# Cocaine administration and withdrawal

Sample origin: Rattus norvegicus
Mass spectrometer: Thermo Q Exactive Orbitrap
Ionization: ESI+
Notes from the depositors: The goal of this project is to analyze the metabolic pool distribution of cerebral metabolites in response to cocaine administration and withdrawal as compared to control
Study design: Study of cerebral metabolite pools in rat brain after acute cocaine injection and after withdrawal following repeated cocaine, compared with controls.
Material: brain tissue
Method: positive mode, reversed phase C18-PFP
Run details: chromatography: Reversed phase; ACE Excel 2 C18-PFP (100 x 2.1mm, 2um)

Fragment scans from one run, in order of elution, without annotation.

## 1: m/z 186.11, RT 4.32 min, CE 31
71.19	1
83.23	1
85.16	2
97.20	2
109.15	3
110.11	50
111.19	8
113.12	1
115.13	1
123.14	19
125.21	3
126.13	7
127.17	2
129.23	2
137.40	2
138.09	2
139.17	13
140.15	12
141.03	8
142.12	3
143.07	8
144.15	1
149.12	8
150.13	3
151.16	13
153.18	10
154.02	8
155.03	3
156.35	2
157.13	12
158.12	8
159.21	2
167.11	74
168.25	44
169.05	100
170.07	7

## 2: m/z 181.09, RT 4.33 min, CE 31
95.19	1
107.17	2
121.23	2
123.18	1
132.09	2
133.16	59
134.16	100
135.11	29
136.13	1
138.11	2
139.16	1
145.15	1
148.98	25
152.09	2
153.07	2
161.07	2
162.02	5
163.11	13
164.12	2

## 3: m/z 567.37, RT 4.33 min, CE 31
177.14	2
199.18	3
207.59	3
221.09	6
229.52	4
243.06	6
251.50	8
265.18	4
270.93	2
273.49	10
276.57	3
285.54	3
291.14	4
295.63	6
300.04	3
305.91	8
309.14	2
314.79	4
317.48	5
320.49	9
329.59	2
335.16	8
339.42	3
344.16	3
349.79	6
364.56	5
379.26	5
383.54	2
393.71	2
408.48	2
526.41	4
532.13	8
540.72	3
546.74	10
549.37	3
555.72	100

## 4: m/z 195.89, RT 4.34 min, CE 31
89.09	2
133.08	2
134.13	2
135.11	3
136.13	1
137.10	3
149.13	3
150.08	2
151.12	11
152.15	2
153.02	2
154.16	5
163.29	18
163.98	100
165.05	1
167.11	3
168.11	2
177.08	10
178.09	10
179.10	4
181.65	2

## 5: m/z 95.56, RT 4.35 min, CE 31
63.04	4
67.14	100
68.20	23
69.20	3
81.23	3
95.30	3

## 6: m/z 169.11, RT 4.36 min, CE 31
107.19	4
109.21	4
123.16	10
125.09	2
133.17	1
136.03	3
137.00	52
140.23	2
141.19	16
150.13	87
151.12	100
152.08	4
154.91	1

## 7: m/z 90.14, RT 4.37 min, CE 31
57.13	4
58.13	2
59.72	1
60.63	7
61.26	6
61.95	100
72.07	100
73.07	5
89.84	1

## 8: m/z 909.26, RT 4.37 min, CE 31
450.67	1
507.30	9
541.33	2
542.32	9
563.93	5
572.90	4
603.22	1
629.26	1
669.45	1
725.30	5
725.95	1
734.40	4
777.41	4
782.21	2
791.01	34
815.53	1
821.58	4
827.54	13
841.21	2
842.19	3
843.23	2
859.22	25
865.16	100
866.09	7
867.36	2
868.12	1
880.65	1
882.52	1
889.74	9
890.38	4
895.17	1

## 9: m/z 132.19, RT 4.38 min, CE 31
86.20	100

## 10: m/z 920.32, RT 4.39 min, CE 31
450.92	24
639.56	27
650.36	29
674.73	30
720.44	23
721.43	32
740.33	30
749.08	37
800.98	55
810.79	58
826.66	32
832.60	23
841.50	35
842.51	29
846.52	35
851.92	52
856.56	29
857.22	25
867.11	76
868.14	23
871.56	37
873.10	34
875.57	72
879.11	30
881.22	30
883.03	44
884.64	25
889.37	100
890.93	90
892.61	70
897.59	46
900.05	31
901.27	40
905.81	29
908.05	30
909.34	86

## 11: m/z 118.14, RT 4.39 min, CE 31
72.15	100

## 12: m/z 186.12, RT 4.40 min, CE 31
83.16	3
85.06	5
97.14	3
107.13	4
109.46	4
110.10	76
111.15	12
114.15	3
123.15	22
125.07	7
126.14	15
129.03	5
135.06	5
137.20	3
138.21	5
139.13	16
140.16	15
141.02	12
142.04	8
143.06	9
144.06	3
149.11	12
150.27	5
151.09	11
153.07	19
154.05	16
155.09	7
156.34	5
157.11	16
158.11	37
159.07	9
167.04	100
168.28	63
169.05	83
170.14	7
186.15	5

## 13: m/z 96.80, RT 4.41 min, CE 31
55.14	100
57.26	1
67.22	11
68.23	7
69.16	89
79.19	80
79.98	2
96.95	4

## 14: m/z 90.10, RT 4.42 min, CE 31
57.21	5
58.06	3
61.03	19
62.02	87
72.04	100
73.01	9
90.21	9

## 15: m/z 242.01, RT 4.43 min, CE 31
209.20	1
225.09	100

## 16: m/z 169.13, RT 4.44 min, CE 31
95.05	1
107.19	5
109.11	4
111.17	1
123.15	11
124.12	1
125.05	2
126.06	1
133.31	1
136.17	3
136.97	53
140.10	2
141.18	20
150.08	73
151.09	100
152.17	3
154.86	2

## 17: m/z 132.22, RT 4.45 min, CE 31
86.15	100

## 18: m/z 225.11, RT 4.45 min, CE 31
119.14	7
133.15	100
134.13	9
161.13	43
162.14	4
165.09	10
166.13	1
174.12	20
175.20	2
177.14	3
179.08	3
189.09	6
192.15	3
207.07	55
208.08	7

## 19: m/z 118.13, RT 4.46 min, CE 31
72.13	100
100.00	1

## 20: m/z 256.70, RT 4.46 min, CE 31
123.14	7
129.15	10
135.18	10
141.03	7
147.27	7
154.15	7
161.07	6
171.07	6
179.22	10
183.17	16
191.10	16
194.05	13
196.03	6
197.04	7
198.22	10
199.16	29
209.32	14
210.09	41
211.11	45
212.13	30
213.08	30
214.05	14
221.20	7
224.02	35
225.08	69
226.17	16
227.06	25
228.09	36
229.10	33
237.98	84
239.10	100
239.98	7
241.22	10
242.54	17
247.12	12
248.43	9

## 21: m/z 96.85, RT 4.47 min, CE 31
55.11	60
67.17	2
69.18	100
70.12	2
79.15	38
81.33	1
97.14	7

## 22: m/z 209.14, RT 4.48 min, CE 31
133.25	9
134.15	100
135.12	20

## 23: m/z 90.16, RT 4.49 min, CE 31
57.15	2
59.05	3
61.42	69
62.15	67
72.12	100
73.24	2
90.14	8

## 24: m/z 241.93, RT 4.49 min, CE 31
225.10	100

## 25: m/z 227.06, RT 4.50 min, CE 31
100.18	3
117.20	1
119.11	2
120.20	2
133.16	31
134.13	38
135.13	2
161.14	9
162.14	20
163.22	3
164.24	1
165.15	1
166.07	4
167.14	2
174.11	4
175.14	9
178.20	2
179.09	1
180.12	2
181.15	3
182.09	2
183.12	2
190.03	3
191.20	2
193.10	1
194.16	3
195.22	23
198.10	1
199.13	1
208.08	27
209.12	100
210.17	2

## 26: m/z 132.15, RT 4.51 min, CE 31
86.13	100

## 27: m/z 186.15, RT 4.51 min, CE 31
83.21	3
97.07	4
107.11	2
109.18	4
110.16	82
111.07	8
112.12	2
123.14	22
124.21	2
125.10	6
126.16	12
127.06	4
129.20	2
130.18	2
138.18	4
139.08	14
140.26	15
141.15	8
142.02	5
143.08	10
144.17	3
145.09	2
149.17	11
150.26	3
151.09	16
153.02	16
154.03	18
155.01	4
156.03	3
157.10	19
158.20	6
159.13	5
167.09	100
168.21	54
169.02	90
170.16	8

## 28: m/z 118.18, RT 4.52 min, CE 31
72.11	100

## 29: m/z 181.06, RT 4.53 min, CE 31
121.22	1
123.14	1
132.27	5
133.16	66
134.13	100
135.09	25
136.19	1
137.15	1
138.14	2
139.13	2
148.98	44
152.05	3
153.11	2
160.50	1
161.23	2
162.14	4
163.08	11
164.12	2

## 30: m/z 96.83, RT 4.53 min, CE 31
55.11	100
67.14	14
69.11	75
79.13	73
88.24	1
